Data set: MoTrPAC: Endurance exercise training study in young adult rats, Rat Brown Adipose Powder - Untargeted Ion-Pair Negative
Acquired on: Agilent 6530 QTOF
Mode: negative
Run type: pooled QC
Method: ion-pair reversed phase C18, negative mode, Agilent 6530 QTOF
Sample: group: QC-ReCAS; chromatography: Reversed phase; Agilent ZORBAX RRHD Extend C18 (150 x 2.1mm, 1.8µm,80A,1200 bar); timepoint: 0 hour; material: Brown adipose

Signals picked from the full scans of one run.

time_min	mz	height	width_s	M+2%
15.08	447.215	3.0e3	5	-
15.08	333.204	2.3e3	5	-
15.08	433.237	2.3e3	7	-
15.10	594.132	7.7e3	11	-
15.10	711.383	4.7e3	5	-
15.10	769.380	3.4e3	5	-
15.10	934.043	3.2e3	11	-
15.10	682.285	3.0e3	4	-
15.10	483.273	2.9e3	6	-
15.10	336.180	2.6e3	5	-
15.10	421.204	2.2e3	6	-
15.10	708.407	2.2e3	6	-
15.10	797.420	2.0e3	13	-
15.10	502.294	1.8e3	12	-
15.12	509.155	7.7e3	11	-
15.12	271.228	2.9e3	8	-
15.12	1019.020	2.3e3	10	-
15.12	1103.998	2.3e3	11	-
15.12	571.399	1.8e3	8	-
15.13	631.337	8.4e3	6	-
15.13	452.278	6.4e3	5	-
15.13	569.321	3.1e3	8	-
15.13	628.361	3.1e3	6	-
15.13	919.509	2.4e3	5	-
15.13	567.289	2.3e3	6	-
15.13	629.364	2.1e3	6	-
15.13	1076.652	2.0e3	5	-
15.15	1067.185	7.0e3	6	-
15.15	573.423	6.3e3	5	-
15.15	834.532	4.6e3	6	-
15.15	1052.654	3.7e3	4	-
15.15	141.017	3.5e3	21	-
15.15	595.383	3.2e3	6	-
15.15	368.237	2.3e3	21	-
15.15	820.516	2.0e3	5	-
15.17	389.309	6.8e3	57	-
15.17	239.202	6.3e3	9	-
15.17	367.232	3.5e3	12	-
15.17	741.397	3.2e3	6	-
15.17	639.326	3.1e3	7	-
